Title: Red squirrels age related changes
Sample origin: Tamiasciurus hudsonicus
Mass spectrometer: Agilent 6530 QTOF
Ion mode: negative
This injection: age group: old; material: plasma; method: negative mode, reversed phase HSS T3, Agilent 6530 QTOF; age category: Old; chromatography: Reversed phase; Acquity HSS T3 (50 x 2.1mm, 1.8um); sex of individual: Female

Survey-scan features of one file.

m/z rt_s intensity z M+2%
244.000 286 1.5e3 - -
206.043 287 1.9e3 - -
344.885 287 1.8e3 - -
307.918 287 1.8e3 1 62
249.087 287 1.5e3 - -
218.022 287 1.5e3 - -
249.089 287 1.9e3 - -
404.150 288 1.5e3 - -
151.040 291 2.1e3 - -
158.082 291 5.3e3 1 -
254.928 291 2.3e3 - -
189.012 291 1.9e3 - -
256.929 291 1.5e3 - -
187.014 292 5.2e3 - -
265.031 292 1.8e3 - -
281.101 292 7.1e3 1 6
259.013 292 2.4e3 - -
326.088 293 5.2e3 1 -
313.092 293 1.5e3 - -
289.897 294 3.4e3 - -
291.894 294 3.6e3 - -
238.006 294 2.5e3 1 -
305.920 294 1.5e3 - -
398.083 294 1.5e3 - -
308.113 295 5.9e3 1 -
257.819 295 5.6e3 - -
255.822 295 5.4e3 - -
134.061 295 4.9e3 1 -
197.808 295 3.9e3 - -
398.904 295 2.0e3 - -
531.137 295 1.6e3 - -
392.065 295 1.6e3 - -
236.009 296 8.1e3 1 -
195.810 296 3.8e3 - -
199.804 296 1.9e3 - -
308.009 296 1.7e3 - -
342.887 296 3.1e3 - -
303.924 296 2.4e3 1 -
259.816 296 2.1e3 - -
247.042 296 1.8e3 1 -
165.021 298 1.8e3 - -
254.928 299 1.7e3 - -
364.111 300 2.2e3 - -
145.051 300 1.8e3 - -
329.088 301 2.0e3 - -
365.069 301 1.8e3 - -
188.034 303 1.6e3 - -
197.034 304 2.0e3 - -
164.929 305 1.6e3 - -
207.051 309 1.5e3 - -
293.115 310 3.1e3 1 -
205.013 310 1.7e3 - -
207.836 314 2.0e3 - -
257.072 316 1.9e3 - -
205.839 320 2.4e3 - -
259.108 321 6.5e3 1 102
170.082 326 1.5e3 - -
262.910 327 4.7e3 - -
261.902 327 3.6e3 - -
266.995 327 3.3e3 - -
197.011 327 3.3e3 - -
201.077 327 2.9e3 - -
273.012 328 2.0e3 - -
194.996 328 9.4e3 1 -
297.064 328 9.0e3 - -
119.036 328 4.4e3 - -
131.072 328 3.8e3 1 -
263.902 328 3.0e3 - -
264.907 328 2.8e3 - -
359.035 328 2.1e3 - -
138.044 328 2.0e3 - -
204.033 328 1.8e3 - -
357.889 328 1.7e3 - -
256.967 328 1.6e3 - -
131.071 329 4.3e3 1 -
163.040 330 1.5e3 - -
203.092 331 3.6e3 1 -
363.145 338 1.9e3 1 -
202.072 338 1.4e3 - -
59.015 339 4.7e3 - -
189.029 339 3.4e3 - -
248.097 339 2.2e3 1 -
255.935 339 2.0e3 - -
199.058 340 7.6e3 1 -
467.132 340 1.8e3 1 39
431.155 340 1.5e3 - -
207.051 343 1.6e3 - -
180.031 346 1.4e3 - -
260.054 346 3.1e3 - -
255.822 346 3.1e3 - -
250.025 346 1.7e3 - -
151.040 347 2.3e3 - -
257.819 348 2.7e3 - -
265.075 350 3.6e3 1 -
235.071 350 1.6e3 - -
250.072 351 7.6e3 1 -
181.048 352 1.9e3 - -
121.030 353 1.7e3 - -
233.007 354 1.8e3 - -
172.041 355 2.2e3 - -
188.092 356 3.7e3 - -
173.081 358 1.8e3 - -
399.094 359 2.5e3 1 -
175.097 359 1.9e3 - -
207.050 362 1.5e3 - -
143.070 363 1.5e3 - -
170.081 366 1.6e3 - -
201.076 367 3.9e3 - -
158.081 369 2.3e3 - -
164.928 371 1.8e3 - -
419.060 378 2.1e3 - -
199.057 379 1.5e3 - -
412.173 381 2.7e3 1 -
395.064 382 1.5e3 - -
145.086 384 1.5e3 - -
299.073 385 2.4e3 - -
474.211 387 2.8e3 1 -
442.184 388 4.5e3 1 -
158.083 389 4.0e3 - -
207.836 389 2.3e3 - -
429.117 389 2.6e3 1 -
397.105 390 4.0e3 1 44
203.093 392 3.4e3 - -
185.081 393 2.0e3 - -
199.058 394 2.0e3 - -
190.050 396 1.6e3 - -
317.077 396 1.7e3 - -
74.025 399 2.7e3 - -
233.042 399 5.8e3 1 -
223.015 400 3.4e3 - -
59.015 400 2.0e3 - -
496.194 400 1.5e3 - -
104.035 402 2.0e3 - -
403.094 404 2.2e3 1 36
272.161 404 2.1e3 - -
239.143 404 1.8e3 1 -
283.134 405 5.7e3 1 -
381.111 405 5.3e3 1 37
413.122 405 3.9e3 1 -
444.201 407 3.9e3 1 -
241.116 409 2.2e3 - -
283.082 411 4.8e3 - -
273.093 411 1.7e3 - -
131.071 412 3.9e3 - -
192.066 412 3.8e3 - -
437.217 414 2.3e3 - -
271.166 415 5.6e3 1 -
145.062 415 3.9e3 - -
172.097 419 9.4e3 1 -
163.040 422 3.3e3 - -
102.956 423 1.5e3 - -
182.082 425 4.2e3 - -
192.066 425 2.7e3 - -
207.010 425 2.7e3 - -
207.049 425 2.2e3 - -
413.173 430 1.8e3 - -
199.009 431 3.1e3 - -
143.071 431 3.1e3 - -
207.048 432 1.7e3 - -
233.043 434 2.5e3 - -
206.082 434 1.9e3 - -
159.065 434 1.8e3 - -
211.061 434 2.8e3 - -
118.050 438 1.6e3 - -
244.155 439 1.7e3 - -
208.073 439 1.7e3 - -
240.085 440 3.6e3 - -
130.086 440 1.8e3 - -
230.056 440 1.8e3 - -
207.051 446 1.5e3 - -
203.093 446 3.4e3 - -
114.056 447 4.4e3 - -
308.146 448 1.6e3 - -
190.928 448 1.5e3 - -
385.103 449 2.1e3 - -
179.044 450 2.0e3 - -
413.122 453 6.1e3 1 -
403.094 453 2.9e3 1 32
205.067 454 1.7e3 - -
231.077 454 3.3e3 - -
233.071 455 1.5e3 - -
316.997 456 3.5e3 - -
184.098 457 4.8e3 1 -
222.990 459 2.2e3 - -
245.094 460 1.6e3 - -
250.010 460 1.5e3 - -
217.108 460 1.6e3 - -
337.150 461 1.9e3 1 -
421.139 465 2.1e3 1 -
145.043 468 9.3e3 1 -
144.045 468 4.6e3 - -
161.045 468 2.0e3 - -
181.018 468 1.6e3 - -
140.986 469 3.5e3 - -
558.202 471 1.6e3 1 -
442.135 471 1.6e3 - -
186.113 473 2.9e3 - -
274.069 473 1.8e3 - -
172.098 474 3.8e3 - -
215.092 474 2.1e3 - -
